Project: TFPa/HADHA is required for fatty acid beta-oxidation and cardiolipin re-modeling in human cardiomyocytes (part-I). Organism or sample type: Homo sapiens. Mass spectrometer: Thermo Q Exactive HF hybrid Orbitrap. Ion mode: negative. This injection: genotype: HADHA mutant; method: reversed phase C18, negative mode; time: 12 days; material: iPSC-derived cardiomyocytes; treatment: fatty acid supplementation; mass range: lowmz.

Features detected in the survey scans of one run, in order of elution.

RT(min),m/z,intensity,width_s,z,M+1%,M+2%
5.69,212.927,1.8e5,4,-,-,-
5.69,649.505,2.9e5,4,1,42,-
5.69,574.498,2.7e5,5,-,-,-
5.69,780.605,2.5e5,4,-,-,-
5.69,765.586,2.4e5,4,-,-,-
5.69,595.542,2.3e5,5,-,-,-
5.69,304.243,1.8e5,10,-,-,-
5.71,171.138,1.5e5,7,-,-,-
5.72,779.602,1.1e6,4,-,-,-
5.72,584.526,9.7e5,4,1,42,6
5.72,832.609,9.3e5,5,1,42,12
5.72,212.130,8.0e5,12,-,-,-
5.72,764.584,4.5e5,5,-,-,-
5.72,395.389,3.3e5,4,1,33,-
5.72,838.598,2.9e5,5,1,39,-
5.72,894.624,1.5e5,3,-,-,-
5.72,339.200,1.5e5,2,-,-,-
5.72,751.930,1.4e5,3,-,-,-
5.73,856.608,1.1e6,4,1,54,16
5.73,601.517,4.8e5,4,1,43,-
5.73,212.056,2.3e5,11,-,-,-
5.73,434.338,2.1e5,2,-,-,-
5.73,780.563,1.8e5,5,-,-,-
5.73,828.614,6.1e5,5,1,50,-
5.73,212.097,1.5e5,9,-,-,-
5.75,119.024,2.0e5,9,-,-,-
5.76,194.140,2.5e5,4,-,-,-
5.76,858.565,1.5e5,3,1,82,-
5.76,194.146,1.4e5,3,-,-,-
5.76,566.516,2.2e5,4,-,-,-
5.76,661.505,1.8e5,4,1,64,-
5.77,121.028,1.5e5,3,-,-,-
5.77,157.051,1.5e5,4,-,-,-
5.77,591.463,1.4e5,3,-,-,-
5.78,791.601,1.1e6,5,1,23,-
5.78,450.315,3.8e5,8,-,-,-
5.78,144.056,2.7e5,15,-,-,-
5.78,605.479,2.4e5,3,-,-,-
5.78,212.926,2.3e5,4,-,-,-
5.78,211.228,2.2e5,4,-,-,-
5.78,302.089,2.1e5,9,-,-,-
5.78,164.046,1.9e5,8,-,-,-
5.78,121.040,1.7e5,7,-,-,-
5.78,420.323,1.7e5,7,-,-,-
5.79,127.000,6.9e5,15,-,-,-
5.79,120.055,3.1e5,15,-,-,-
5.79,112.984,1.4e5,4,-,-,-
5.80,896.640,1.4e6,4,1,64,21
5.80,344.135,7.0e5,8,1,23,-
5.80,882.624,4.7e5,4,1,55,-
5.80,132.056,2.6e5,8,-,-,-
5.80,107.024,1.9e5,6,-,-,-
5.80,130.040,2.9e5,15,-,-,-
5.80,116.024,1.7e5,13,-,-,-
5.80,156.056,1.7e5,2,-,-,-
5.80,159.066,1.5e5,6,-,-,-
5.81,212.086,8.0e5,33,-,-,-
5.81,109.039,2.8e5,16,-,-,-
5.81,122.035,1.6e5,8,-,-,-
5.81,818.581,1.5e5,6,-,-,-
5.82,854.629,1.2e6,4,1,61,13
5.82,449.313,1.1e6,8,-,-,-
5.82,212.019,8.2e5,6,-,-,-
5.82,212.059,4.2e5,13,-,-,-
5.82,152.635,3.9e5,3,-,-,-
5.82,840.614,3.5e5,3,-,-,-
5.82,149.131,3.3e5,3,-,-,-
5.82,635.537,2.4e5,4,1,56,-
5.82,230.049,2.1e5,10,-,-,-
5.82,152.639,2.1e5,4,-,-,-
5.82,149.135,1.9e5,4,-,-,-
5.82,288.031,1.9e5,8,-,-,-
5.82,272.096,1.8e5,5,-,-,-
5.82,816.614,1.8e5,5,-,-,-
5.82,403.306,1.7e5,2,-,-,-
5.82,683.548,1.6e5,2,-,-,-
5.82,152.886,1.5e5,3,-,-,-
5.82,697.563,1.4e5,2,-,-,-
5.83,710.504,1.3e6,4,1,65,17
5.83,830.629,6.3e5,3,1,63,-
5.83,574.498,5.3e5,3,1,29,28
5.83,782.533,3.7e5,3,1,48,-
5.83,101.932,3.6e5,24,-,-,-
5.83,538.521,2.5e5,3,1,25,-
5.83,136.891,1.9e5,4,-,-,-
5.83,768.521,1.8e5,2,-,-,-
5.83,690.536,1.4e5,2,-,-,-
5.83,601.517,8.0e5,3,1,36,-
5.83,134.893,7.4e5,4,-,-,-
5.83,115.919,6.5e5,11,-,-,-
5.83,175.132,4.5e5,4,-,-,-
5.83,159.975,4.1e5,9,-,-,-
5.83,394.263,4.0e5,6,1,18,-
5.83,800.455,3.9e5,2,1,56,-
5.83,156.980,2.8e5,2,-,-,-
5.83,175.137,2.5e5,4,-,-,-
5.83,175.383,2.3e5,3,-,-,-
5.83,1187.752,1.6e5,4,-,-,-
5.83,369.241,1.5e5,5,-,-,-
5.84,208.353,1.8e5,5,-,-,-
5.85,198.059,1.8e5,17,-,-,-
5.86,832.549,4.2e5,6,-,-,-
5.86,623.490,3.5e5,5,-,-,-
5.86,730.539,2.6e5,3,1,30,-
5.86,739.549,2.3e5,5,-,-,-
5.86,339.200,1.9e5,4,-,-,-
5.86,609.473,1.4e5,4,-,-,-
5.87,214.080,6.5e5,157,-,-,-
5.87,592.531,1.7e5,4,-,-,-
5.88,212.065,7.0e5,15,-,-,-
5.88,750.902,2.6e5,3,-,-,-
5.88,393.295,1.8e5,6,-,-,-
5.88,187.642,9.2e5,4,2,13,-
5.88,187.887,8.6e5,4,-,-,-
5.88,116.927,4.9e5,7,-,-,-
5.88,813.541,4.8e5,4,1,45,-
5.88,187.892,4.7e5,4,-,-,-
5.88,325.184,4.2e5,6,-,-,-
5.88,751.916,2.6e5,3,-,-,-
5.88,1082.819,2.5e5,3,1,80,-
5.88,890.641,2.5e5,3,-,-,-
5.88,624.558,1.8e5,3,-,-,-
5.88,746.515,1.7e5,2,-,-,-
5.89,896.640,1.4e6,4,1,55,19
5.89,850.471,8.1e5,4,1,54,25
5.89,738.546,4.2e5,6,-,-,-
5.89,139.006,3.8e5,9,-,-,-
5.89,699.521,3.4e5,3,-,-,-
5.89,833.553,2.8e5,4,-,-,-
5.89,279.233,2.5e5,2,-,-,-
5.89,311.169,2.5e5,7,-,-,-
5.89,935.596,2.5e5,4,-,-,-
5.89,676.526,2.5e5,4,-,-,-
5.89,751.170,2.3e5,3,-,-,-
5.89,818.532,2.3e5,3,-,-,-
5.89,304.249,2.2e5,7,-,-,-
5.89,159.978,1.7e5,4,-,-,-
5.90,675.521,3.1e5,4,-,-,-
5.90,685.506,1.5e5,2,-,-,-
5.91,870.624,1.1e6,5,1,47,17
5.93,728.552,1.3e6,8,1,20,-
5.93,649.505,4.3e5,5,1,40,-
5.93,856.608,2.8e5,4,1,39,-
5.94,803.630,5.8e5,4,1,46,10
5.94,843.661,4.8e5,4,-,-,-
5.94,635.491,1.8e5,5,-,-,-
5.95,133.013,2.2e5,12,-,-,-
5.95,888.596,1.4e5,4,-,-,-
5.95,304.242,1.4e5,9,-,-,-
5.96,802.577,6.6e5,5,1,51,23
5.96,725.537,2.1e5,4,-,-,-
5.96,902.612,2.0e5,3,1,44,-
5.96,746.570,2.0e5,2,-,-,-
5.96,205.152,1.4e5,4,-,-,-
5.97,212.022,3.5e5,2,-,-,-
5.99,212.018,8.4e5,13,-,-,-
6.00,358.151,1.5e6,33,-,-,-
6.00,764.561,1.4e6,6,1,50,11
6.00,854.630,7.6e5,2,-,-,-
6.00,316.104,5.0e5,32,-,-,-
6.00,779.580,4.5e5,3,1,32,-
6.00,855.665,4.4e5,2,1,57,-
6.00,577.415,4.2e5,13,-,-,-
6.00,928.627,2.5e5,7,-,-,-
6.00,211.229,2.4e5,4,-,-,-
6.00,844.664,2.4e5,5,1,32,-
6.00,212.927,2.3e5,3,-,-,-
6.00,393.285,1.9e5,3,-,-,-
6.00,135.035,1.9e5,15,-,-,-
6.00,829.646,1.9e5,2,-,-,-
6.00,212.097,1.7e5,10,-,-,-
6.00,345.137,1.4e5,2,-,-,-
6.02,835.618,1.5e5,6,-,-,-
6.04,599.490,4.9e5,4,1,52,-
6.04,606.547,2.9e5,4,1,45,-
6.04,198.643,2.6e5,5,-,-,-
6.04,211.656,2.1e5,5,-,-,-
6.04,772.586,1.8e5,3,-,-,-
6.04,578.417,1.6e5,2,-,-,-
6.04,198.649,1.5e5,4,-,-,-
6.04,192.139,2.7e5,4,-,-,-
6.04,822.580,1.8e5,5,-,-,-
6.04,465.326,1.6e5,7,-,-,-
6.04,192.144,1.5e5,4,-,-,-
6.04,850.558,1.5e5,4,-,-,-
6.05,714.545,5.0e5,6,1,51,-
6.06,165.040,7.2e5,4,-,-,-
6.06,212.015,6.1e5,3,-,-,-
6.06,223.028,3.3e5,4,-,-,-
6.06,240.059,1.6e5,3,-,-,-
6.07,239.059,1.2e6,4,-,-,-
6.07,313.078,4.5e5,4,1,27,-
6.07,241.056,1.5e5,2,-,-,-
6.08,212.927,2.0e5,5,-,-,-
6.08,914.611,1.5e5,4,-,-,-
6.09,582.547,1.4e6,3,1,40,7
6.09,858.623,6.4e5,6,1,52,16
6.09,212.059,3.2e5,6,-,-,-
6.09,359.154,2.3e5,30,-,-,-
6.09,651.477,2.0e5,3,1,47,-
